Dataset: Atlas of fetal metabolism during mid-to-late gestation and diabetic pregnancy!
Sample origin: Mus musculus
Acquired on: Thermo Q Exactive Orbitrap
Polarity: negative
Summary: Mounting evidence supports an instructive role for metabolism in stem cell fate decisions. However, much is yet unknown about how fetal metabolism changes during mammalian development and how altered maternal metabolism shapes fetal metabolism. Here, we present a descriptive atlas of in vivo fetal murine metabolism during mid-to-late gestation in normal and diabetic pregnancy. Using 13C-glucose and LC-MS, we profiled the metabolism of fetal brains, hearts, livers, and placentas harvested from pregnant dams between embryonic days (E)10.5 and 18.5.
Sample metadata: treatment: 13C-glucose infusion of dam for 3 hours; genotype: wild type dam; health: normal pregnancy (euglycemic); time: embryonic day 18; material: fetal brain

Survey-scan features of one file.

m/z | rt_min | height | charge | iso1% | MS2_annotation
883.527 | 1.39 | 5.4e5 | 1 | 55 |
747.512 | 1.39 | 4.2e5 | 1 | 47 |
865.496 | 1.39 | 2.0e5 | 1 | 53 |
485.278 | 1.44 | 2.0e7 | 1 | 32 |
834.523 | 1.44 | 1.6e6 | 1 | 50 |
885.542 | 1.44 | 8.3e5 | 1 | 52 |
762.503 | 1.44 | 5.1e5 | 1 | 55 |
746.507 | 1.44 | 3.6e5 | - | - |
882.522 | 1.44 | 2.9e5 | - | - |
810.524 | 1.44 | 2.9e5 | 1 | 48 |
857.511 | 1.44 | 2.2e5 | 1 | 58 |
832.507 | 1.44 | 2.1e5 | 1 | 56 |
325.181 | 1.49 | 5.7e6 | 1 | 19 |
311.166 | 1.49 | 5.7e6 | 1 | 17 |
547.278 | 1.49 | 5.6e6 | 1 | 32 |
339.197 | 1.49 | 1.6e6 | 1 | 22 |
818.549 | 1.49 | 1.1e6 | 1 | 53 |
842.548 | 1.49 | 9.3e5 | 1 | 43 |
697.286 | 1.49 | 6.3e5 | 1 | 42 |
653.296 | 1.49 | 5.7e5 | 1 | 40 |
866.548 | 1.49 | 5.2e5 | 1 | 60 |
868.563 | 1.49 | 4.1e5 | 1 | 54 |
840.533 | 1.49 | 2.1e5 | 1 | 51 |
870.578 | 1.49 | 2.0e5 | 1 | 59 |
255.231 | 1.53 | 4.4e7 | 1 | 17 |
283.262 | 1.53 | 2.6e7 | 1 | 20 |
792.533 | 1.53 | 3.7e6 | 1 | 46 |
303.231 | 1.53 | 2.9e6 | 1 | 22 |
820.564 | 1.53 | 2.2e6 | 1 | 54 |
281.247 | 1.53 | 1.9e6 | 1 | 20 |
297.150 | 1.53 | 1.4e6 | 1 | 17 |
327.230 | 1.53 | 1.3e6 | 1 | 22 |
766.516 | 1.53 | 1.0e6 | 1 | 46 |
447.131 | 1.53 | 9.3e5 | 1 | 20 |
790.517 | 1.53 | 8.7e5 | 1 | 45 |
764.502 | 1.53 | 8.2e5 | 1 | 47 |
265.146 | 1.53 | 4.5e5 | - | - |
253.215 | 1.53 | 4.4e5 | 1 | 21 |
449.147 | 1.53 | 3.9e5 | 1 | 24 |
227.161 | 1.53 | 2.9e5 | - | - |
269.247 | 1.53 | 2.8e5 | - | - |
846.580 | 1.53 | 2.7e5 | 1 | 51 |
279.231 | 1.53 | 2.5e5 | - | - |
305.246 | 1.53 | 2.1e5 | - | - |
297.241 | 1.53 | 1.8e5 | - | - |
227.200 | 1.58 | 3.5e7 | 1 | 14 |
199.168 | 1.58 | 1.2e6 | 1 | 16 |
324.252 | 1.58 | 1.1e6 | 1 | 18 |
308.293 | 1.58 | 8.2e5 | 1 | 20 |
280.232 | 1.58 | 5.4e5 | 1 | 13 |
280.283 | 1.58 | 5.2e5 | 1 | 17 |
241.215 | 1.58 | 4.7e5 | 1 | 17 |
213.184 | 1.58 | 3.4e5 | - | - |
280.288 | 1.58 | 3.3e5 | - | - |
255.274 | 1.58 | 3.0e5 | - | - |
280.136 | 1.58 | 2.9e5 | - | - |
280.224 | 1.58 | 2.7e5 | - | - |
310.309 | 1.58 | 2.4e5 | - | - |
280.305 | 1.58 | 2.3e5 | - | - |
280.324 | 1.58 | 2.1e5 | - | - |
340.246 | 1.58 | 2.1e5 | - | - |
269.210 | 1.58 | 2.0e5 | - | - |
280.262 | 1.64 | 1.9e8 | 1 | 19 |
278.247 | 1.64 | 2.2e7 | 1 | 19 |
254.247 | 1.64 | 8.9e6 | 1 | 17 |
171.137 | 1.64 | 5.9e6 | 1 | 10 |
282.278 | 1.64 | 5.9e6 | 1 | 17 |
205.158 | 1.64 | 1.8e6 | 1 | 14 |
342.262 | 1.64 | 1.7e6 | 1 | 24 |
292.226 | 1.64 | 1.3e6 | 1 | 16 |
185.152 | 1.64 | 6.1e5 | 1 | 10 |
310.236 | 1.64 | 5.7e5 | 1 | 18 |
70.066 | 1.64 | 4.4e5 | - | - |
357.298 | 1.64 | 3.7e5 | - | - |
524.274 | 1.64 | 3.6e5 | 1 | 26 |
385.175 | 1.64 | 3.2e5 | 1 | 34 |
276.231 | 1.64 | 3.0e5 | 1 | 18 |
339.226 | 1.64 | 3.0e5 | - | - |
341.241 | 1.64 | 2.6e5 | - | - |
738.485 | 1.64 | 2.5e5 | 1 | 46 |
239.058 | 1.64 | 2.4e5 | - | - |
478.289 | 1.64 | 2.3e5 | - | - |
326.267 | 1.64 | 1.8e5 | - | - |
157.121 | 1.69 | 7.5e6 | 1 | 8 |
296.257 | 1.69 | 1.8e6 | 1 | 21 |
280.208 | 1.69 | 1.0e6 | 1 | 22 |
280.310 | 1.69 | 9.0e5 | 1 | 27 |
294.241 | 1.69 | 6.8e5 | 1 | 21 |
480.305 | 1.69 | 6.1e5 | 1 | 27 |
226.215 | 1.69 | 5.7e5 | 1 | 15 |
280.293 | 1.69 | 3.9e5 | - | - |
312.252 | 1.69 | 3.6e5 | - | - |
314.268 | 1.69 | 3.5e5 | - | - |
280.237 | 1.69 | 2.9e5 | - | - |
280.387 | 1.69 | 2.6e5 | - | - |
599.315 | 1.69 | 2.3e5 | 1 | 36 |
169.121 | 1.69 | 2.3e5 | - | - |
280.213 | 1.74 | 1.1e6 | 1 | 14 |
280.318 | 1.74 | 5.6e5 | - | - |
584.352 | 1.74 | 5.4e5 | 1 | 36 |
452.274 | 1.74 | 4.9e5 | 1 | 27 |
417.152 | 1.74 | 4.1e5 | 1 | 24 |
582.336 | 1.74 | 3.8e5 | 1 | 32 |
155.105 | 1.74 | 3.2e5 | - | - |
165.039 | 1.74 | 2.6e5 | - | - |
198.184 | 1.74 | 1.9e5 | - | - |
143.105 | 1.79 | 6.5e6 | 1 | 8 |
556.321 | 1.79 | 2.4e6 | 1 | 27 |
128.995 | 1.79 | 3.7e5 | - | - |
280.217 | 1.79 | 3.2e5 | - | - |
141.090 | 1.79 | 2.7e5 | - | - |
233.074 | 1.79 | 2.2e5 | - | - |
163.074 | 1.79 | 2.0e5 | - | - |
243.158 | 1.79 | 1.8e5 | - | - |
554.305 | 1.79 | 1.8e5 | - | - |
129.090 | 1.84 | 3.6e6 | 1 | 7 |
232.067 | 1.84 | 3.7e5 | - | - |
202.052 | 1.84 | 3.5e5 | - | - |
170.116 | 1.84 | 2.2e5 | - | - |
171.100 | 1.84 | 2.1e5 | - | - |
917.470 | 1.89 | 3.1e5 | 2 | 94 |
239.174 | 1.89 | 2.5e5 | - | - |
183.100 | 1.94 | 2.0e5 | - | - |
115.074 | 1.99 | 1.9e7 | - | - |
135.043 | 1.99 | 3.4e6 | - | - |
199.143 | 1.99 | 2.3e6 | 1 | 11 |
129.054 | 1.99 | 1.8e6 | - | - |
112.984 | 1.99 | 1.3e6 | - | - |
202.106 | 1.99 | 1.1e6 | - | - |
131.069 | 1.99 | 9.3e5 | - | - |
199.005 | 1.99 | 7.7e5 | - | - |
159.100 | 1.99 | 4.1e5 | - | - |
159.064 | 1.99 | 3.9e5 | - | - |
172.096 | 1.99 | 3.8e5 | - | - |
254.696 | 1.99 | 2.9e5 | - | - |
157.085 | 1.99 | 2.3e5 | - | - |
173.080 | 1.99 | 2.2e5 | - | - |
201.111 | 1.99 | 2.1e5 | - | - |
169.096 | 2.09 | 1.2e6 | 1 | 8 |
103.038 | 2.09 | 5.7e5 | 1 | 5 |
190.052 | 2.09 | 2.9e5 | 1 | 12 |
170.995 | 2.14 | 2.1e5 | - | - |
148.999 | 2.20 | 3.5e5 | - | - |
91.020 | 2.20 | 2.6e5 | - | - |
178.049 | 2.20 | 1.9e5 | - | - |
121.027 | 2.35 | 8.7e6 | 1 | 7 |
134.045 | 2.35 | 2.7e5 | 1 | 7 |
117.054 | 2.41 | 4.5e5 | 1 | 5 |
176.036 | 2.41 | 2.0e5 | 1 | 11 |
125.033 | 2.52 | 7.5e5 | 1 | 8 |
241.081 | 2.52 | 2.2e5 | 1 | 15 |
194.011 | 2.73 | 3.7e5 | 1 | 9 |
87.043 | 2.73 | 2.9e5 | - | - |
172.956 | 2.84 | 2.0e5 | - | - |
162.021 | 2.94 | 1.9e5 | 1 | 9 |
115.038 | 2.99 | 2.3e5 | 1 | 5 |
204.064 | 3.10 | 2.1e5 | 1 | 12 |
240.083 | 3.27 | 2.2e5 | 1 | 10 |
218.101 | 3.32 | 6.3e6 | 1 | 9 |
111.018 | 3.32 | 1.3e6 | 1 | 5 |
437.210 | 3.32 | 3.0e5 | 1 | 21 |
130.049 | 3.59 | 4.0e5 | 1 | 8 |
164.000 | 3.59 | 2.1e5 | 1 | 5 |
385.125 | 3.65 | 3.2e5 | 1 | 17 |
166.016 | 3.70 | 7.3e6 | 1 | 6 |
89.022 | 3.70 | 7.8e5 | - | - |
356.026 | 3.70 | 3.5e5 | 1 | 14 |
190.070 | 3.70 | 3.0e5 | 1 | 15 |
134.045 | 3.70 | 2.7e5 | 1 | 6 |
181.048 | 3.87 | 1.6e6 | 1 | 9 |
89.022 | 3.92 | 2.9e7 | - | - |
112.050 | 3.92 | 2.8e5 | - | - |
196.026 | 3.92 | 2.5e5 | 1 | 9 |
92.032 | 3.97 | 1.6e7 | 1 | 0 |
164.069 | 3.97 | 5.5e6 | 1 | 9 |
160.059 | 3.97 | 7.1e5 | 1 | 8 |
89.031 | 3.97 | 3.4e5 | 1 | 10 |
410.084 | 4.03 | 9.2e5 | 1 | 22 |
92.042 | 4.03 | 1.9e5 | - | - |
89.022 | 4.08 | 7.9e7 | 1 | 0 |
408.138 | 4.08 | 4.0e5 | 1 | 22 |
92.042 | 4.08 | 2.7e5 | - | - |
90.026 | 4.13 | 1.0e7 | 1 | 0 |
103.038 | 4.13 | 9.3e5 | 1 | 5 |
89.013 | 4.13 | 9.2e5 | 1 | 13 |
89.020 | 4.13 | 4.8e5 | 1 | 13 |
89.017 | 4.13 | 2.8e5 | 1 | 11 |
92.032 | 4.19 | 2.4e7 | 1 | 0 |
111.018 | 4.19 | 2.9e6 | 1 | 6 |
243.060 | 4.19 | 6.1e5 | 1 | 15 |
89.019 | 4.19 | 5.4e5 | 1 | 12 |
89.033 | 4.19 | 4.7e5 | 1 | 9 |
245.076 | 4.24 | 3.6e5 | 1 | 12 |
89.026 | 4.24 | 3.4e5 | - | - |
89.022 | 4.30 | 6.9e7 | - | - |
187.040 | 4.30 | 2.3e6 | 1 | 23 |
190.050 | 4.30 | 1.3e6 | 1 | 12 |
186.043 | 4.30 | 5.7e5 | - | - |
189.053 | 4.30 | 3.1e5 | 1 | 13 |
221.010 | 4.30 | 2.5e5 | - | - |
91.038 | 4.35 | 3.1e5 | - | - |
396.068 | 4.40 | 1.2e6 | 1 | 15 |
135.029 | 4.40 | 1.0e6 | 1 | 6 |
152.000 | 4.45 | 1.0e7 | 1 | 3 |
119.033 | 4.45 | 3.3e5 | - | - |
130.040 | 4.45 | 2.0e5 | - | - |
130.085 | 4.51 | 7.5e6 | - | - |
193.069 | 4.51 | 9.2e5 | 1 | 7 |
306.055 | 4.56 | 8.0e5 | 1 | 12 |
217.081 | 4.56 | 5.3e5 | 1 | 24 |
128.033 | 4.62 | 2.1e6 | 1 | 14 |
103.013 | 4.62 | 2.0e5 | - | - |
131.089 | 4.67 | 4.9e5 | 1 | 6 |
155.008 | 4.72 | 4.3e5 | - | - |
187.070 | 4.83 | 6.5e5 | 1 | 12 |
116.926 | 4.83 | 2.5e5 | - | - |
146.044 | 4.88 | 4.4e6 | 1 | 6 |
178.070 | 4.88 | 3.0e5 | 1 | 7 |
144.028 | 4.88 | 2.6e5 | 1 | 9 |
267.071 | 4.93 | 9.2e5 | 1 | 12 |
189.038 | 5.04 | 1.7e6 | 1 | 7 |
414.167 | 5.04 | 1.8e5 | 1 | 21 |
203.080 | 5.09 | 3.7e6 | 1 | 11 |
124.989 | 5.09 | 3.7e6 | 1 | 2 |
225.062 | 5.09 | 2.8e5 | 1 | 14 |
137.033 | 5.15 | 1.9e5 | - | - |
199.035 | 5.20 | 2.8e6 | 1 | 5 |
116.926 | 5.20 | 2.4e5 | - | - |
391.062 | 5.25 | 2.5e5 | 1 | 15 |
191.017 | 5.41 | 1.1e7 | 1 | 7 |
129.017 | 5.41 | 5.3e6 | 1 | 5 |
242.076 | 5.41 | 9.3e5 | 1 | 9 |
383.044 | 5.41 | 4.8e5 | 1 | 13 |
85.028 | 5.41 | 2.6e5 | - | - |
151.024 | 5.46 | 1.6e6 | 1 | 6 |
163.059 | 5.46 | 1.2e6 | 1 | 6 |
173.055 | 5.46 | 3.9e5 | 1 | 15 |
294.991 | 5.46 | 3.3e5 | - | - |
152.994 | 5.51 | 2.2e5 | - | - |
116.070 | 5.57 | 4.1e6 | 1 | 5 |
243.060 | 5.62 | 2.0e6 | 1 | 9 | Pseudouridine, C9H12N2O6 [M-H]-
128.070 | 5.68 | 6.6e5 | 1 | 6 |
168.076 | 5.68 | 2.2e5 | 1 | 7 |
179.054 | 5.73 | 8.4e5 | - | - |
233.076 | 5.73 | 2.1e5 | 1 | 11 |
114.054 | 5.94 | 5.4e6 | 1 | 8 |
116.926 | 5.94 | 2.2e5 | - | - |
194.904 | 5.94 | 1.9e5 | - | - |
180.064 | 6.00 | 5.4e6 | 1 | 10 |
383.119 | 6.00 | 6.3e5 | 1 | 19 |
202.046 | 6.00 | 5.0e5 | 1 | 9 | C6H8N3O5-
391.151 | 6.00 | 4.9e5 | 1 | 18 |
348.084 | 6.00 | 2.7e5 | 1 | 17 |
372.091 | 6.00 | 2.1e5 | 1 | 14 |
354.029 | 6.00 | 2.0e5 | 1 | 15 |
135.028 | 6.05 | 8.8e6 | 1 | 9 |
151.059 | 6.05 | 4.7e5 | 1 | 9 |
254.013 | 6.05 | 3.5e5 | 1 | 7 |
139.041 | 6.05 | 3.3e5 | - | - |
138.038 | 6.05 | 2.8e5 | - | - |
132.028 | 6.05 | 2.0e5 | 1 | 6 |
327.054 | 6.10 | 7.4e5 | 1 | 18 |
287.050 | 6.21 | 2.7e6 | 1 | 12 |
111.018 | 6.21 | 3.9e5 | 1 | 6 |
94.979 | 6.26 | 1.7e6 | - | - |
173.091 | 6.26 | 9.9e5 | 1 | 7 |
101.022 | 6.26 | 7.8e5 | 1 | 5 |
163.023 | 6.26 | 3.5e5 | 1 | 6 |
222.096 | 6.31 | 1.0e6 | 1 | 9 |
181.027 | 6.31 | 3.5e5 | 1 | 5 |
245.041 | 6.36 | 1.9e6 | 1 | 7 |
167.019 | 6.36 | 1.2e6 | 1 | 7 |
210.999 | 6.36 | 2.9e5 | 1 | 10 |
102.054 | 6.47 | 2.5e5 | - | - |
80.915 | 6.47 | 1.8e5 | - | - |
96.968 | 6.52 | 3.8e6 | 1 | 1 |
270.944 | 6.52 | 9.3e5 | 1 | 7 |
165.038 | 6.52 | 8.6e5 | 1 | 7 |
215.031 | 6.52 | 6.7e5 | 1 | 16 |
160.840 | 6.58 | 6.3e5 | - | - |
162.837 | 6.58 | 6.1e5 | - | - |
246.055 | 6.58 | 4.8e5 | 1 | 8 |
320.090 | 6.58 | 2.2e5 | - | - |
164.834 | 6.58 | 2.0e5 | - | - |
197.806 | 6.63 | 1.5e6 | - | - |
195.809 | 6.63 | 1.2e6 | - | - |
208.984 | 6.63 | 8.7e5 | 1 | 6 |
199.803 | 6.63 | 7.1e5 | - | - |
134.893 | 6.63 | 4.1e5 | - | - |
347.100 | 6.63 | 3.1e5 | 1 | 12 |
226.994 | 6.74 | 1.0e7 | 1 | 6 |
217.046 | 6.74 | 1.7e6 | 1 | 13 |
226.010 | 6.74 | 8.3e5 | 1 | 8 |
242.032 | 6.74 | 6.4e5 | 1 | 5 |
208.932 | 6.74 | 6.3e5 | - | - |
145.012 | 6.74 | 5.8e5 | 1 | 5 |
117.017 | 6.74 | 3.9e5 | 1 | 5 |
223.066 | 6.74 | 3.1e5 | - | - |
210.929 | 6.74 | 2.8e5 | - | - |
290.086 | 6.74 | 2.2e5 | - | - |
157.035 | 6.79 | 2.6e6 | 1 | 4 |
308.096 | 6.79 | 2.2e6 | 1 | 14 |
173.007 | 6.79 | 8.5e5 | 1 | 6 |
181.070 | 6.79 | 7.8e5 | 1 | 14 |
189.002 | 6.79 | 5.7e5 | 1 | 7 |
189.086 | 6.79 | 5.5e5 | 1 | 9 |
193.011 | 6.79 | 4.8e5 | - | - |
176.007 | 6.79 | 3.5e5 | - | - |
259.089 | 6.79 | 2.3e5 | - | - |
161.007 | 6.79 | 2.0e5 | - | - |
195.049 | 6.84 | 1.4e7 | 1 | 7 |
118.049 | 6.84 | 1.2e7 | 1 | 4 |
275.052 | 6.84 | 1.4e6 | 1 | 11 |
99.007 | 6.84 | 3.8e5 | - | - |
111.007 | 6.84 | 3.7e5 | 1 | 7 |
206.028 | 6.84 | 3.7e5 | 1 | 9 |
300.127 | 6.84 | 3.2e5 | 1 | 15 |
142.996 | 6.84 | 2.6e5 | - | - |
276.093 | 6.84 | 1.8e5 | - | - |
310.075 | 6.89 | 1.1e6 | 1 | 10 |
387.075 | 6.89 | 7.0e5 | 1 | 14 |
254.013 | 6.89 | 5.0e5 | 1 | 6 |
292.065 | 6.89 | 3.8e5 | 1 | 10 |
239.075 | 6.89 | 3.2e5 | 1 | 10 |
358.133 | 6.89 | 2.8e5 | - | - |
435.132 | 6.89 | 2.3e5 | 1 | 18 |
433.109 | 6.89 | 2.0e5 | - | - |
297.970 | 6.89 | 1.9e5 | - | - |
271.002 | 6.95 | 8.5e5 | - | - |
282.049 | 6.95 | 6.0e5 | - | - |
115.002 | 6.95 | 2.0e5 | - | - |
364.089 | 7.00 | 1.7e6 | 1 | 13 |
79.955 | 7.00 | 6.7e5 | - | - |
874.088 | 7.05 | 3.8e5 | 1 | 40 |
123.985 | 7.05 | 3.1e5 | - | - |
123.967 | 7.05 | 2.6e5 | - | - |
124.019 | 7.10 | 2.0e6 | 1 | 3 |
124.009 | 7.10 | 1.3e6 | 1 | 14 |
124.015 | 7.10 | 1.1e6 | - | - |
123.998 | 7.10 | 6.6e5 | - | - |
749.075 | 7.10 | 5.3e5 | 1 | 17 |
124.017 | 7.10 | 3.9e5 | - | - |
163.998 | 7.10 | 3.5e5 | - | - |
124.005 | 7.15 | 2.9e8 | 1 | 0 |
249.020 | 7.15 | 4.1e7 | 1 | 4 |
125.009 | 7.15 | 6.5e6 | - | - |
318.093 | 7.15 | 5.8e6 | 1 | 9 |
499.047 | 7.15 | 3.8e6 | 1 | 12 |
171.004 | 7.15 | 3.3e6 | 1 | 3 |
381.107 | 7.15 | 3.1e6 | 1 | 11 |
316.032 | 7.15 | 2.7e6 | 1 | 8 |
130.049 | 7.15 | 2.1e6 | 1 | 6 |
125.004 | 7.15 | 2.0e6 | 1 | 4 |
79.955 | 7.15 | 1.9e6 | - | - |
624.061 | 7.15 | 1.1e6 | 1 | 16 |
125.002 | 7.15 | 9.5e5 | 1 | 8 |
298.021 | 7.15 | 8.5e5 | - | - |
506.120 | 7.15 | 5.9e5 | 1 | 12 |
374.034 | 7.15 | 5.8e5 | - | - |
197.020 | 7.15 | 3.9e5 | - | - |
250.018 | 7.15 | 3.5e5 | - | - |
335.092 | 7.15 | 3.2e5 | - | - |
304.068 | 7.15 | 2.8e5 | - | - |
631.136 | 7.15 | 2.6e5 | - | - |
124.021 | 7.20 | 2.7e6 | 1 | 2 |
124.001 | 7.20 | 1.5e6 | - | - |
147.066 | 7.20 | 1.2e6 | - | - |
123.996 | 7.20 | 9.7e5 | - | - |
123.999 | 7.20 | 6.8e5 | - | - |
256.093 | 7.20 | 4.9e5 | - | - |
123.993 | 7.20 | 3.5e5 | - | - |
755.129 | 7.20 | 2.7e5 | - | - |
249.060 | 7.20 | 2.4e5 | - | - |
315.048 | 7.20 | 1.9e5 | - | - |
123.991 | 7.25 | 2.7e6 | 1 | 3 |
505.102 | 7.25 | 1.5e6 | 1 | 16 |
387.162 | 7.25 | 6.5e5 | 1 | 12 |
630.115 | 7.25 | 6.1e5 | 1 | 16 |
175.045 | 7.25 | 3.9e5 | - | - |
124.013 | 7.25 | 3.7e5 | - | - |
87.007 | 7.25 | 2.8e5 | - | - |
88.030 | 7.25 | 2.2e5 | - | - |
88.038 | 7.30 | 2.0e7 | 1 | 4 |
300.037 | 7.30 | 1.0e7 | 1 | 8 |
174.999 | 7.30 | 9.4e5 | - | - |
91.048 | 7.30 | 7.9e5 | - | - |
471.066 | 7.30 | 7.6e5 | 1 | 15 |
511.156 | 7.30 | 7.3e5 | 1 | 16 |
636.170 | 7.30 | 3.8e5 | - | - |
270.074 | 7.30 | 2.6e5 | - | - |
380.088 | 7.30 | 2.6e5 | - | - |
175.007 | 7.30 | 2.5e5 | - | - |
299.029 | 7.30 | 1.8e5 | - | - |
130.060 | 7.36 | 2.2e7 | 1 | 4 |
359.040 | 7.36 | 4.2e6 | 1 | 14 |
358.043 | 7.36 | 1.1e6 | - | - |
175.030 | 7.36 | 7.7e5 | - | - |
190.034 | 7.36 | 6.9e5 | 1 | 10 |
261.129 | 7.36 | 6.9e5 | - | - |
255.075 | 7.36 | 6.3e5 | - | - |
